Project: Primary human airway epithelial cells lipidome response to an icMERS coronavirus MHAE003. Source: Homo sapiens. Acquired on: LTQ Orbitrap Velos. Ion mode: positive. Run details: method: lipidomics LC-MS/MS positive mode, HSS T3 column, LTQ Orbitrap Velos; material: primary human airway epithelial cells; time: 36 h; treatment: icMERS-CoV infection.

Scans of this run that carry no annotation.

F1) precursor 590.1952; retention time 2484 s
333.3318 [8] 485.2608 [7] 505.5149 [25] 527.6411 [10] 529.8122 [30] 530.7221 [18] 531.6564 [15] 532.7363 [13] 533.6887 [11] 534.6577 [12] 544.9470 [14] 545.6120 [12] 553.8279 [10] 554.6587 [10] 559.8538 [9] 571.7783 [91] 572.7009 [97] 573.6749 [100]

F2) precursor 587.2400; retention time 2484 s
211.2491 [19] 251.1166 [4] 341.0942 [5] 342.1992 [9] 393.8023 [3] 447.6548 [4] 500.5011 [10] 513.6810 [4] 527.8215 [5] 529.6447 [15] 531.5806 [5] 541.6183 [4] 568.9460 [22] 569.7241 [60] 570.3502 [100]

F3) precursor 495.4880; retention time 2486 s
325.7028 [9] 367.3456 [5] 382.7917 [7] 391.3305 [6] 393.6643 [10] 423.6635 [6] 432.6675 [5] 433.6905 [7] 439.4073 [100] 440.5185 [6] 448.6667 [36] 453.6790 [11] 459.6872 [17] 462.6926 [14] 463.6621 [16] 467.9036 [12] 476.7699 [12] 480.7216 [18]

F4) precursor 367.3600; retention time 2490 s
109.1310 [19] 123.1164 [32] 127.0919 [14] 167.2057 [10] 191.2019 [24] 195.1947 [22] 199.2237 [44] 213.2705 [32] 223.2663 [14] 239.2967 [10] 247.2784 [9] 255.2909 [68] 279.2175 [12] 295.3311 [28] 311.3776 [100] 312.3449 [13] 348.1966 [14] 350.4105 [40]

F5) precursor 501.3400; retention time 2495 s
443.4810 [11] 444.4605 [89] 445.4128 [100] 483.5782 [3]

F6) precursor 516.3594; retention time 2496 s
383.3633 [6] 390.4634 [5] 403.9072 [4] 431.2552 [6] 440.0438 [4] 456.6555 [8] 458.5194 [4] 459.4317 [9] 460.5088 [83] 470.7570 [6] 471.7030 [10] 480.0684 [5] 480.9109 [7] 485.6966 [4] 486.7252 [15] 497.7441 [12] 498.6039 [100] 499.5372 [38]

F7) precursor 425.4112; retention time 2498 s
123.1398 [20] 141.1201 [43] 177.2298 [10] 255.0666 [9] 311.2851 [9] 335.6523 [16] 337.2211 [16] 338.3958 [19] 339.3743 [11] 341.4040 [25] 365.4133 [41] 369.3958 [100] 382.6566 [16]

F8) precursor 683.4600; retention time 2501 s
155.0100 [4] 314.3412 [90] 370.4030 [100] 500.4440 [19] 552.6033 [3] 624.4360 [23]

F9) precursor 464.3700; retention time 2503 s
408.4595 [3] 419.4034 [100] 447.5143 [7]

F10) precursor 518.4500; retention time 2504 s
219.1380 [1] 251.1978 [2] 300.3258 [1] 363.3233 [5] 364.3251 [1] 405.3206 [6] 406.3274 [12] 445.4010 [1] 502.4214 [2] 503.4254 [1] 518.4524 [100]

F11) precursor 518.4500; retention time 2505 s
363.4500 [12] 364.4202 [6] 405.4454 [28] 406.4454 [100] 462.5249 [3] 473.4966 [6] 500.5932 [22] 501.5522 [17]

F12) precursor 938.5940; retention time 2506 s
637.6489 [24] 638.6321 [24] 659.6866 [51] 660.5947 [42] 661.6497 [13] 746.8413 [30] 753.3444 [14] 766.3998 [14] 827.0315 [16] 833.9257 [43] 851.9421 [15] 853.8485 [19] 878.9033 [15] 902.8534 [15] 905.1101 [17] 920.1312 [15] 920.9093 [100] 921.9220 [14]

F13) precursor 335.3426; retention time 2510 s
123.1670 [47] 125.1501 [42] 151.1892 [24] 207.2327 [16] 233.2625 [100] 247.1546 [16] 250.2605 [21]

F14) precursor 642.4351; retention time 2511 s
93.8798 [3] 103.0388 [3] 133.0860 [4] 255.2294 [8] 296.3318 [4] 298.3079 [5] 314.3414 [42] 315.3453 [27] 328.3570 [100] 329.3608 [64] 594.6328 [3]

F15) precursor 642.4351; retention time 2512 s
413.5090 [9] 501.5341 [25] 519.5131 [71] 597.5255 [6] 607.7357 [5] 623.9889 [4] 624.8513 [17] 625.6658 [100]

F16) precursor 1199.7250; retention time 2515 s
508.7824 [25] 617.7828 [34] 628.7556 [25] 857.6132 [32] 865.9142 [55] 873.6960 [21] 887.5856 [31] 909.1686 [91] 934.1066 [23] 946.2170 [26] 1009.7821 [22] 1029.9052 [24] 1058.1284 [25] 1088.1560 [25] 1139.9438 [35] 1156.2722 [60] 1164.0577 [24] 1182.0060 [100]

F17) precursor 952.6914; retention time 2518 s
227.2627 [100] 227.9060 [14] 256.1526 [10] 487.5889 [5] 515.6024 [6] 531.5671 [4] 559.7058 [3] 935.0468 [8] 935.9429 [38]

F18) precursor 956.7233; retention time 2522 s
227.2411 [64] 228.0985 [5] 255.3043 [100] 271.2831 [4] 299.3475 [3] 359.3938 [4] 387.4350 [6] 938.6669 [4] 939.8799 [10]

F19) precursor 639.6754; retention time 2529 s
465.4358 [9] 515.6848 [24] 516.5812 [9] 527.4261 [14] 551.6038 [14] 557.8332 [9] 565.5771 [18] 576.7978 [11] 579.7294 [15] 581.7426 [20] 582.7515 [13] 583.5898 [89] 594.7270 [8] 596.6971 [8] 603.6705 [10] 607.6992 [15] 621.6649 [100] 622.5900 [27]

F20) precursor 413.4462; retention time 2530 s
135.1563 [27] 161.2060 [22] 177.1958 [18] 204.1012 [26] 257.2806 [18] 300.2624 [20] 301.3601 [100] 339.3931 [28] 351.4291 [20] 382.7095 [28] 384.4575 [20]

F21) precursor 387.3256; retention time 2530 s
173.1812 [11] 201.2182 [100] 201.9098 [13] 331.3414 [16]

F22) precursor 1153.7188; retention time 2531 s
616.7788 [42] 770.7506 [35] 777.8947 [64] 811.8046 [37] 819.7612 [100] 845.1641 [34] 872.2036 [37] 886.7830 [32] 913.8153 [35] 1013.0867 [38] 1035.0588 [35] 1068.9501 [46] 1091.7910 [44] 1094.8252 [84] 1096.1001 [48] 1104.0918 [46] 1135.8967 [61] 1136.5176 [40]

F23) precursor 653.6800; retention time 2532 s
90.0630 [5] 106.9148 [7] 109.0246 [7] 123.1137 [7] 131.8691 [5] 227.2023 [11] 238.2918 [6] 255.2315 [100] 256.2339 [14] 260.9332 [6] 294.7805 [5] 326.3435 [21] 327.3453 [27] 328.3504 [16] 375.1961 [7] 557.8935 [5] 621.5090 [53]

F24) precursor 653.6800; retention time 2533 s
255.3010 [73] 329.6991 [9] 454.2903 [6] 509.6896 [5] 549.8025 [6] 572.7568 [8] 579.5574 [7] 589.8267 [8] 595.7391 [19] 596.6000 [9] 597.6491 [33] 608.0869 [7] 611.0872 [6] 617.7827 [10] 621.7495 [100] 626.0495 [5] 635.7001 [70] 636.6164 [19]

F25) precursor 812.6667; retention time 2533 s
92.9737 [5] 120.9658 [19] 162.2013 [5] 173.9278 [5] 184.0730 [94] 207.9976 [100] 326.3412 [72] 327.3367 [6] 375.2087 [66] 431.2701 [71] 480.3467 [5] 487.3324 [15] 585.9702 [5] 605.5461 [23] 627.5284 [15] 628.4698 [5] 628.6114 [5] 629.4709 [6]

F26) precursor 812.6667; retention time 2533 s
431.4561 [11] 487.5034 [100] 627.7532 [4]

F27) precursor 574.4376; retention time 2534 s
292.3272 [32] 304.2358 [16] 308.3211 [16] 311.3590 [58] 337.3834 [88] 338.4167 [43] 339.3885 [46] 349.3776 [15] 461.5156 [100] 462.5302 [60] 487.4561 [75] 515.7054 [15] 529.6121 [22] 530.6837 [13] 537.7991 [17] 555.8279 [37] 556.7517 [74] 557.6085 [19]

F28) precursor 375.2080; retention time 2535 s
319.3105 [100] 319.9752 [13]

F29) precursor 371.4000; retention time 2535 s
116.9680 [15] 195.0359 [100] 203.1433 [4] 268.9496 [6] 283.3174 [4] 285.0092 [13] 301.3292 [12] 310.9969 [9] 329.0074 [9] 343.3764 [40] 353.3610 [18] 355.0693 [16]

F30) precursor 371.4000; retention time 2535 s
195.1562 [3] 203.1806 [5] 259.2184 [6] 329.0953 [14] 353.4151 [24] 355.1696 [100]

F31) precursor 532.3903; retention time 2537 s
319.1451 [4] 375.2080 [96] 431.2708 [100] 487.3328 [34]

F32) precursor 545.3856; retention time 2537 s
221.1869 [4] 308.3661 [11] 434.5310 [8] 462.5404 [4] 483.8510 [4] 486.6741 [7] 487.5025 [100] 488.6647 [14] 489.8017 [25] 490.5670 [26] 501.5738 [13] 510.7182 [7] 518.6158 [4] 527.6838 [36] 528.6925 [48] 529.6954 [36] 537.2502 [5]

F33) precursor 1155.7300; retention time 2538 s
493.7400 [10] 533.7402 [20] 618.0133 [13] 703.8919 [10] 814.6263 [10] 857.0033 [12] 917.6519 [16] 1012.9757 [15] 1017.2271 [13] 1024.1125 [13] 1036.0668 [32] 1061.6285 [12] 1096.3304 [16] 1097.1147 [20] 1111.4458 [19] 1121.1302 [12] 1124.8920 [23] 1138.1410 [100]

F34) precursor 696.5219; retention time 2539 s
184.1709 [6] 210.2687 [100] 364.3798 [21] 598.6857 [3] 636.7693 [8] 637.6758 [6] 677.8012 [4] 678.7271 [12] 679.7579 [5]

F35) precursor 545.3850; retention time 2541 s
233.2404 [8] 321.3963 [7] 390.8786 [7] 448.8260 [6] 461.4602 [10] 467.5571 [9] 481.6663 [8] 482.6580 [7] 486.9192 [9] 487.7204 [30] 488.7381 [22] 489.5180 [68] 499.5253 [34] 500.4686 [53] 526.9078 [47] 527.6268 [100] 528.6235 [23] 529.3875 [11]

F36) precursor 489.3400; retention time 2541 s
123.1172 [4] 326.3383 [3] 375.2081 [7] 376.2110 [61] 377.2141 [100] 431.2655 [4] 432.2736 [25] 433.2766 [91] 471.4110 [4] 489.3422 [21]

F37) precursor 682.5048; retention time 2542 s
195.0966 [6] 196.2299 [63] 357.4326 [3] 490.7073 [4] 502.6594 [100] 504.7612 [15] 520.6766 [27] 664.8077 [6]

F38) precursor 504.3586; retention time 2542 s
282.1179 [5] 334.9591 [4] 392.3903 [13] 427.4801 [3] 441.5381 [6] 444.4876 [7] 445.4587 [4] 447.4487 [43] 448.4640 [100] 449.3545 [4] 459.4958 [10] 469.6706 [3] 486.5921 [68] 487.5370 [63] 488.5261 [5]

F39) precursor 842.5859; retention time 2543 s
120.9660 [14] 181.0260 [12] 184.0732 [100] 313.1206 [10] 314.1241 [4] 314.8572 [4] 361.2724 [20] 362.2774 [19] 369.1824 [66] 370.1857 [39] 383.2542 [16] 384.2597 [16] 462.2046 [4] 481.2300 [17] 482.2355 [25] 556.0045 [4] 730.3336 [11] 786.3967 [34]

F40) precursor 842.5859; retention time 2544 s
184.1762 [5] 369.4165 [9] 481.3908 [42] 482.3731 [44] 517.5009 [7] 657.8728 [48] 686.4357 [5] 688.6888 [4] 728.8016 [14] 730.6238 [12] 782.7644 [4] 783.7886 [6] 785.7667 [11] 786.6174 [97] 806.9102 [12] 808.9110 [32] 824.7930 [100] 825.7714 [9]

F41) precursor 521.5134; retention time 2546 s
463.6694 [14] 465.4520 [10] 485.6602 [5] 491.6923 [9] 502.7408 [4] 503.7104 [100]

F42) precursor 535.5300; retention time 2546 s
281.1514 [11] 423.4522 [10] 475.5585 [8] 477.5774 [5] 479.4190 [100] 480.2278 [3] 488.6746 [3] 489.4880 [9] 490.4723 [40] 503.2507 [21] 517.6176 [39] 519.1952 [70] 520.6082 [3]

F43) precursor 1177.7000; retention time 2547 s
884.6080 [15] 885.6104 [41] 886.6128 [100] 1133.7185 [8] 1177.7073 [8]

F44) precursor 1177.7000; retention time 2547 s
884.9432 [15] 885.9420 [45] 886.9022 [100] 1160.1300 [6]

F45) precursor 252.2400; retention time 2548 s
113.1243 [12] 138.1770 [100] 139.0155 [6] 195.9453 [3]

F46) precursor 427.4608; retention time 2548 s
111.1492 [3] 129.1498 [4] 185.2349 [8] 217.2662 [9] 233.2383 [25] 255.2381 [4] 259.2866 [7] 269.3010 [38] 270.3132 [3] 283.3516 [4] 287.2933 [15] 301.2649 [5] 315.3687 [20] 367.4299 [8] 371.3304 [100] 386.4166 [4] 399.6723 [6]

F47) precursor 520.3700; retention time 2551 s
252.2685 [11] 264.2685 [100] 282.2791 [21] 502.4991 [4]

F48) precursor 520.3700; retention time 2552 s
282.3442 [7] 407.4553 [9] 490.7372 [14] 501.7341 [8] 502.6693 [100] 503.5185 [9]

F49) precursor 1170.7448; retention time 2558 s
299.2048 [11] 576.6064 [22] 599.6431 [12] 652.5231 [12] 653.7872 [15] 769.0087 [21] 792.5956 [24] 813.3536 [15] 815.0742 [11] 864.7299 [24] 880.0447 [100] 953.2797 [30] 1004.0405 [28] 1069.1132 [11] 1111.3427 [34] 1143.8059 [50] 1152.9893 [61] 1169.1913 [24]

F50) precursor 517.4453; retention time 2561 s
405.4323 [100] 406.0463 [7] 461.5325 [3] 499.5752 [7] 502.5550 [14]

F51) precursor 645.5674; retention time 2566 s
526.7073 [3] 533.5725 [7] 558.6662 [100] 559.6719 [4] 585.7552 [4] 587.6101 [16] 589.6964 [9] 600.7480 [5] 609.7160 [4] 626.7346 [3] 627.7501 [32] 628.6104 [26]

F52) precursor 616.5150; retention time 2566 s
141.1358 [18] 142.0407 [11] 420.3091 [11] 475.5455 [28] 476.5087 [65] 502.6519 [15] 503.5866 [30] 504.6001 [31] 542.7167 [11] 553.6140 [17] 556.8685 [16] 558.6470 [100] 559.8605 [31] 560.7458 [19] 571.6365 [14] 597.7491 [37] 598.6951 [93] 599.6390 [49]

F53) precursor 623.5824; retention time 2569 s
286.3097 [100] 511.4110 [7] 547.6754 [39] 549.6259 [4] 565.7068 [7] 567.4432 [48] 578.7036 [7] 605.6078 [21] 606.7034 [11]

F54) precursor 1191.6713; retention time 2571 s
170.9963 [6] 261.0280 [100] 279.0387 [34] 321.0491 [13] 380.2470 [13] 392.2466 [3] 394.2627 [3] 452.2677 [3] 542.2993 [57] 900.5798 [48] 1147.6887 [4] 1191.6744 [6]

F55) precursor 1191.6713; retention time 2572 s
542.4224 [27] 780.7729 [9] 882.8365 [7] 900.8173 [100] 901.5007 [5] 1173.9315 [15]

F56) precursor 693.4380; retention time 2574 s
184.0730 [100] 401.1870 [6] 457.2487 [14] 523.2616 [3] 579.3218 [11] 635.3844 [11] 665.4312 [20] 693.4316 [5]

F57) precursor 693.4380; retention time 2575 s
184.2115 [18] 633.7339 [4] 635.6046 [100] 637.5637 [8] 665.6546 [25] 674.8693 [9] 675.6606 [41] 676.6251 [4]

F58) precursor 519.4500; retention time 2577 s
365.4319 [12] 405.4893 [23] 406.4904 [100] 407.4519 [60] 447.6628 [5] 504.6094 [16]

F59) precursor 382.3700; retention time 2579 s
95.1202 [24] 109.1303 [54] 111.0214 [20] 130.0253 [25] 152.1156 [35] 164.1094 [21] 182.1068 [28] 251.0962 [21] 279.8373 [21] 281.6873 [22] 285.2266 [21] 295.3335 [23] 301.1870 [41] 327.3107 [29] 337.3652 [100] 349.6931 [32] 355.2775 [40] 366.4394 [30]

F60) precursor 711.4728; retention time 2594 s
476.5360 [8] 517.6956 [7] 575.8537 [8] 599.7236 [4] 613.9727 [8] 626.5516 [5] 637.8485 [6] 651.6819 [7] 652.6897 [5] 653.7241 [9] 655.6959 [12] 664.4077 [6] 667.0687 [7] 675.8604 [5] 679.7583 [5] 692.9623 [13] 693.7720 [25] 694.6615 [100]

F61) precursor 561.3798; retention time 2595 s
295.3095 [10] 337.3761 [12] 449.5309 [60] 476.5060 [5] 487.6581 [5] 501.5508 [13] 503.5872 [14] 505.6163 [18] 515.7451 [13] 516.6599 [5] 517.6074 [4] 518.6569 [7] 525.6386 [9] 529.7045 [5] 542.6825 [30] 543.6626 [100] 544.6418 [14] 546.7162 [5]

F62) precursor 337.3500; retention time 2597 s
109.1323 [100] 123.9193 [14] 125.1648 [24] 141.0109 [44] 152.0430 [11] 153.0896 [8] 167.0987 [27] 194.0434 [8] 226.1110 [7] 249.2838 [10] 281.9981 [13] 309.3538 [9] 310.2383 [10] 320.3808 [38]

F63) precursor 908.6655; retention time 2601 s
271.2932 [3] 487.5652 [13] 531.5078 [8] 559.5374 [7] 637.7222 [5] 709.7002 [5] 890.2616 [7] 891.7772 [100]

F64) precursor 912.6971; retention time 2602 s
227.2619 [60] 227.9993 [9] 255.3058 [100] 255.9950 [9] 271.3179 [3] 299.3578 [4] 359.3465 [4] 387.4349 [3] 894.8796 [3] 895.9404 [10]

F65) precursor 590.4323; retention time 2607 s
98.9904 [25] 109.1009 [45] 121.0643 [41] 128.8400 [29] 133.0855 [100] 162.1100 [37] 165.0909 [42] 174.8434 [28] 177.1140 [36] 247.2054 [38] 260.8416 [31] 291.2312 [79] 391.2023 [51] 427.8860 [32] 431.1278 [29] 447.2599 [47] 531.4678 [81] 532.4734 [41]

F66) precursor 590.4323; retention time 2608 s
477.7701 [9] 478.5812 [9] 479.2560 [5] 503.5400 [19] 504.4934 [5] 505.6115 [6] 529.7509 [11] 530.6298 [12] 531.7258 [16] 532.6287 [18] 534.3477 [23] 545.8369 [9] 547.8188 [11] 554.8173 [8] 555.6539 [8] 571.6666 [16] 572.7144 [100] 573.5996 [97]

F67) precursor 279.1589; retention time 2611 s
149.0850 [14] 205.0838 [100] 205.7738 [12]

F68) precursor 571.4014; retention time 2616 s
371.4573 [8] 389.4216 [4] 471.1061 [7] 483.7155 [5] 511.6042 [8] 513.6183 [17] 514.7125 [17] 515.5928 [24] 525.7077 [8] 527.5885 [6] 528.7034 [6] 535.6469 [5] 536.5712 [6] 539.7265 [5] 552.6851 [62] 553.6666 [100] 554.5517 [22] 563.1496 [8]

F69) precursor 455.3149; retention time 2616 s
245.2216 [80] 287.2853 [43] 314.6703 [20] 395.6596 [27] 397.3745 [29] 398.4583 [62] 399.4108 [100] 423.5193 [62] 438.5352 [59]

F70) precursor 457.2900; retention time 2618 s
109.1012 [2] 149.0596 [1] 345.1611 [5] 401.2237 [37] 457.2858 [100]

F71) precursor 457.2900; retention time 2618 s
345.3805 [4] 401.3893 [100] 402.0682 [9] 438.6518 [4]

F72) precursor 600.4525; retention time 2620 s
263.3242 [11] 360.2991 [29] 377.4605 [17] 415.4256 [12] 484.7562 [11] 487.7122 [14] 502.7090 [18] 513.5448 [40] 515.6620 [11] 539.7281 [10] 543.5909 [17] 544.5591 [31] 557.7794 [9] 558.5583 [20] 564.9142 [9] 581.7913 [37] 582.7894 [100] 583.6581 [33]

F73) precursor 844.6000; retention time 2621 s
95.0858 [4] 133.0850 [4] 146.9812 [3] 184.0731 [100] 199.1695 [9] 227.1998 [22] 228.2027 [5] 255.2321 [5] 264.2670 [5] 283.0185 [56] 284.0225 [7] 481.2318 [4] 482.2332 [4] 541.4171 [3] 562.4859 [7] 584.4936 [3] 659.5976 [6]

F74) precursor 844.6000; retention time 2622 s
184.1349 [6] 227.2480 [4] 283.0894 [8] 481.4565 [5] 482.5071 [4] 562.5479 [8] 584.6720 [7] 659.7871 [84] 690.6761 [6] 703.7715 [6] 724.8146 [5] 730.7384 [22] 731.7651 [5] 784.8374 [3] 808.7869 [8] 810.7812 [40] 826.8317 [100] 827.6942 [4]
